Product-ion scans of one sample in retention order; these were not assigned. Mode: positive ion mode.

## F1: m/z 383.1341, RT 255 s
> 365.1661 593
> 365.1193 931
> 347.1502 690
> 347.1144 801
> 337.1293 611
> 329.1392 591
> 319.1548 596
> 319.1187 1000
> 301.1447 719
> 301.1080 907
> 291.1236 543
> 273.1130 733
> 259.0959 483
> 257.1174 428
> 245.1172 547
> 231.1014 558
> 229.1227 492
> 227.1059 445
> 203.1066 480
> 157.1010 495
> 145.1010 458
> 109.0647 441

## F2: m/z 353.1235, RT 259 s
> 353.1209 1000
> 336.1463 321
> 335.1521 695
> 335.1134 669
> 317.1389 527
> 317.1019 340
> 307.1182 416
> 289.1435 646
> 289.1073 613
> 271.1327 473
> 271.0970 317
> 261.1114 378
> 243.1384 379
> 243.1017 391
> 229.1219 372
> 229.0861 292
> 215.1068 429
> 203.1062 281
> 201.0910 351
> 187.1118 314
> 173.0961 341
> 157.1012 284

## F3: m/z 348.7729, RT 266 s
> 343.3074 928
> 331.1592 814
> 331.1205 1000
> 313.1441 516
> 303.1617 402
> 303.1251 659
> 285.1492 601
> 285.1125 748
> 276.7279 853
> 257.1171 643
> 239.1073 431
> 229.1216 451
> 227.1759 676
> 215.1071 431
> 213.1785 575
> 213.1273 353
> 211.1120 383
> 210.1492 800
> 209.1647 397
> 171.1172 377
> 157.1010 365
> 100.1120 901

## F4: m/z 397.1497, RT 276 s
> 379.1356 930
> 361.1282 780
> 351.1443 653
> 343.1535 428
> 343.1202 397
> 333.1340 1000
> 319.1176 412
> 315.1595 540
> 315.1230 969
> 287.1281 678
> 273.1125 561
> 271.1329 418
> 269.1176 557
> 259.1328 401
> 245.1175 451
> 243.1380 378
> 241.1223 482
> 227.1071 475
> 215.1069 397
> 199.1117 373
> 185.0964 379
> 109.0648 372

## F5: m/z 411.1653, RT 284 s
> 411.1615 1000
> 393.1559 745
> 376.1449 380
> 375.1451 705
> 365.1617 388
> 357.1336 498
> 347.1494 878
> 333.1333 365
> 329.1383 839
> 315.1228 357
> 311.1277 373
> 301.1434 627
> 301.1073 399
> 287.1274 417
> 283.1329 491
> 269.1174 376
> 243.1370 375
> 241.1224 424
> 231.1015 374
> 173.0961 404
> 109.0649 361
> 95.0491 390

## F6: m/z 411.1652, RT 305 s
> 411.1605 1000
> 394.1508 393
> 393.1535 864
> 376.1414 429
> 375.1414 890
> 357.1318 471
> 347.1492 737
> 333.1335 372
> 329.1386 649
> 319.1538 356
> 311.1277 391
> 301.1432 572
> 287.1280 481
> 283.1325 473
> 269.1173 360
> 255.1379 391
> 241.1232 449
> 227.1071 390
> 189.0908 385
> 177.0908 351
> 123.0805 357
> 109.0650 388

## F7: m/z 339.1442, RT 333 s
> 339.1418 1000
> 321.1698 398
> 321.1330 545
> 303.1589 406
> 303.1229 302
> 293.1381 328
> 275.1638 268
> 275.1277 463
> 261.1118 197
> 257.1536 280
> 257.1172 230
> 247.1327 241
> 233.1167 257
> 229.1224 290
> 219.1017 194
> 215.1070 250
> 201.1270 218
> 187.1118 196
> 175.1114 201
> 173.0960 230
> 159.1170 215
> 107.0857 226

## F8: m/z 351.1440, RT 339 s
> 351.1418 1000
> 333.1702 245
> 333.1333 336
> 315.1587 226
> 315.1225 161
> 305.1381 281
> 287.1637 206
> 287.1279 294
> 273.1470 131
> 269.1536 187
> 259.1328 214
> 247.1311 204
> 245.1172 167
> 241.1226 150
> 234.1071 207
> 217.1227 150
> 213.1275 150
> 199.1116 141
> 171.1170 137
> 159.1171 127
> 157.1011 140
> 100.0757 220

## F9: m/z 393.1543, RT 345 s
> 393.1520 1000
> 375.1815 205
> 375.1431 284
> 357.1707 158
> 357.1327 154
> 347.1866 103
> 347.1486 170
> 329.1753 180
> 329.1384 218
> 311.1643 128
> 311.1275 128
> 301.1438 131
> 287.1280 108
> 283.1688 101
> 283.1332 156
> 269.1524 109
> 255.1372 141
> 241.1227 145
> 213.1274 101
> 187.1119 113
> 157.1015 104
> 119.0855 103

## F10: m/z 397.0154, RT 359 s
> 397.0150 530
> 380.1778 353
> 379.1763 648
> 362.1678 433
> 361.1657 608
> 361.0390 652
> 343.1536 452
> 333.1694 456
> 315.1590 720
> 301.1439 356
> 297.1481 381
> 287.1644 379
> 273.1486 366
> 235.1422 364
> 234.1341 517
> 233.1268 954
> 211.1446 1000
> 189.0907 346
> 180.0872 486
> 173.0958 346
> 128.0703 350
> 107.0856 336

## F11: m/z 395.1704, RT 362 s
> 395.1677 1000
> 378.1997 216
> 377.1574 542
> 361.1650 192
> 359.1487 400
> 349.1648 290
> 341.1384 209
> 331.1542 528
> 317.1386 187
> 313.1804 180
> 313.1435 421
> 303.1599 196
> 299.1280 182
> 285.1491 288
> 271.1328 243
> 257.1544 209
> 243.1388 186
> 229.1223 190
> 171.1169 198
> 157.1012 196
> 145.1014 179
> 133.1013 185

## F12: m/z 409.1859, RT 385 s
> 409.1824 1000
> 391.1753 528
> 391.1302 192
> 373.1633 414
> 345.1702 396
> 331.1545 224
> 327.1595 381
> 317.1745 191
> 313.1435 201
> 303.1597 195
> 299.1643 257
> 285.1485 221
> 203.1069 191
> 173.0966 208
> 171.1169 253
> 159.0808 187
> 145.1013 193
> 135.0805 198
> 121.1013 219
> 109.0652 242
> 107.0856 205
> 95.0856 188

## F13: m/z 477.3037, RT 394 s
> 477.3082 1000
> 203.1061 176
> 177.0914 188
> 171.1165 181
> 161.1328 379
> 159.0820 178
> 145.1017 278
> 135.1168 323
> 133.1012 288
> 131.0853 259
> 121.1014 254
> 119.0856 442
> 111.0807 323
> 109.1014 214
> 107.0855 235
> 105.0699 293
> 95.0857 414
> 95.0493 186
> 93.0700 333
> 91.0543 248
> 81.0703 280
> 79.0544 173

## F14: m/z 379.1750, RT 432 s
> 379.1726 1000
> 361.2050 161
> 361.1619 287
> 343.1907 151
> 343.1530 226
> 333.1695 187
> 319.1544 257
> 315.1593 247
> 301.1433 178
> 297.1487 139
> 287.1644 131
> 273.1487 135
> 269.1539 126
> 255.1374 124
> 159.1171 139
> 157.1007 126
> 145.1013 150
> 133.1012 217
> 119.0859 125
> 107.0855 159
> 95.0857 130
> 93.0699 134

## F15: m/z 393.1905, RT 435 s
> 393.1885 1000
> 375.1797 252
> 361.1647 127
> 357.2067 110
> 357.1688 180
> 347.1857 130
> 331.2248 235
> 329.1745 219
> 315.1585 157
> 311.1640 123
> 283.1694 156
> 269.1533 142
> 161.0961 112
> 159.1167 115
> 145.1012 126
> 123.0804 124
> 121.1014 135
> 119.0854 141
> 109.0651 129
> 107.0856 156
> 95.0857 128
> 81.0700 108

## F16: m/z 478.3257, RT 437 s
> 478.3254 1000
> 461.2155 73
> 443.2080 87
> 425.1949 60
> 415.2104 52
> 397.2014 42
> 269.1861 102
> 203.1069 62
> 161.0958 44
> 149.0960 41
> 142.1228 102
> 123.0802 63
> 121.1013 43
> 111.0804 44
> 109.1013 46
> 109.0652 46
> 107.0853 60
> 100.1121 59
> 99.0442 54
> 97.0648 51
> 95.0856 43
> 93.0700 45

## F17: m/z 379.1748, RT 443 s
> 379.1725 1000
> 361.2048 205
> 361.1626 327
> 347.1477 125
> 343.1909 259
> 343.1533 154
> 333.1695 191
> 315.1957 164
> 315.1590 245
> 301.1426 136
> 297.1481 128
> 273.1508 123
> 203.1065 129
> 171.1168 139
> 161.0965 123
> 157.1008 129
> 149.0965 124
> 145.1013 132
> 133.1011 130
> 123.0806 156
> 121.1014 122
> 107.0856 188

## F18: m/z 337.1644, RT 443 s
> 337.1624 1000
> 319.1904 275
> 319.1542 427
> 301.1798 192
> 301.1429 228
> 291.1593 234
> 277.1429 177
> 273.1826 194
> 273.1496 296
> 259.1331 198
> 245.1537 218
> 235.1330 333
> 231.1381 167
> 217.1221 173
> 213.1276 165
> 195.0654 191
> 175.1121 166
> 151.0762 174
> 149.0964 174
> 145.1009 177
> 119.0857 189
> 111.0804 183

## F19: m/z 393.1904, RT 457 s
> 393.1884 1000
> 376.1827 140
> 375.1781 270
> 357.2088 153
> 347.1851 126
> 333.1699 136
> 329.1744 208
> 315.1587 120
> 297.1482 117
> 283.1690 120
> 171.1167 122
> 161.0962 124
> 157.1013 122
> 149.0962 123
> 145.1009 122
> 123.0801 161
> 121.1012 124
> 119.0857 138
> 109.0647 171
> 107.0856 129
> 99.0441 119
> 97.0648 161

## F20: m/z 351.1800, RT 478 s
> 351.1781 1000
> 333.2063 137
> 333.1695 333
> 319.1533 125
> 315.1960 133
> 315.1591 229
> 305.1738 184
> 293.1360 306
> 291.1582 131
> 287.1639 240
> 269.1532 159
> 173.1327 127
> 171.1162 136
> 159.1166 160
> 145.1013 151
> 133.1014 157
> 123.0802 168
> 121.1013 186
> 119.0854 134
> 109.1013 154
> 109.0650 129
> 107.0854 173

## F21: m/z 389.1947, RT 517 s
> 389.1935 1000
> 371.2257 45
> 371.1832 117
> 357.1671 59
> 343.1905 69
> 329.1755 46
> 325.2154 46
> 325.1802 56
> 297.1862 45
> 217.1219 45
> 197.1331 49
> 187.1110 50
> 185.1317 45
> 165.0911 56
> 159.1169 48
> 133.1011 51
> 123.0803 61
> 119.0854 62
> 107.0856 54
> 97.0648 50
> 95.0856 48
> 93.0699 53

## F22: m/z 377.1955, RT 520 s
> 377.1927 1000
> 359.1840 226
> 345.1687 176
> 341.1742 183
> 331.1895 174
> 313.1793 138
> 299.1643 120
> 285.1845 126
> 161.0958 125
> 159.0806 113
> 149.0601 114
> 145.1019 119
> 133.1014 146
> 123.0803 175
> 121.1012 137
> 119.0856 125
> 109.1011 126
> 109.0648 147
> 107.0856 172
> 97.0648 122
> 95.0494 115
> 81.0700 137

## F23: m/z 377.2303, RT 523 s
> 377.2326 1000
> 359.2233 46
> 359.1862 89
> 345.1694 56
> 313.1806 52
> 299.1652 48
> 191.0702 106
> 173.0961 43
> 161.0966 49
> 159.1172 67
> 157.1022 47
> 126.0915 67
> 123.0808 56
> 121.1015 49
> 113.0597 47
> 109.1014 74
> 107.0860 47
> 105.0335 117
> 97.0650 58
> 95.0856 49
> 93.0700 52
> 83.0495 46

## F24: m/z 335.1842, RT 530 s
> 335.1831 1000
> 317.2117 107
> 317.1740 186
> 299.1647 118
> 289.1802 100
> 275.1637 102
> 271.2047 120
> 257.1536 121
> 203.1051 110
> 201.1272 90
> 175.1118 122
> 163.1116 95
> 145.1017 115
> 123.0805 127
> 121.1013 103
> 119.0856 105
> 109.1013 148
> 109.0648 111
> 107.0857 127
> 97.0649 113
> 95.0854 101
> 81.0701 109

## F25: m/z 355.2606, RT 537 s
> 355.2559 1000
> 338.2350 108
> 309.1847 101
> 267.1186 107
> 209.0788 153
> 179.1050 93
> 165.0906 99
> 145.1012 128
> 137.0959 125
> 123.1168 103
> 123.0802 218
> 123.0416 160
> 121.1012 96
> 121.0633 127
> 119.0857 164
> 111.0805 98
> 109.1012 129
> 107.0856 109
> 97.0648 170
> 95.0854 204
> 93.0697 130
> 81.0700 116

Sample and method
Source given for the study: environmental samples
Mass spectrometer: Q Exactive
Setting: dark incubation experiment
Material: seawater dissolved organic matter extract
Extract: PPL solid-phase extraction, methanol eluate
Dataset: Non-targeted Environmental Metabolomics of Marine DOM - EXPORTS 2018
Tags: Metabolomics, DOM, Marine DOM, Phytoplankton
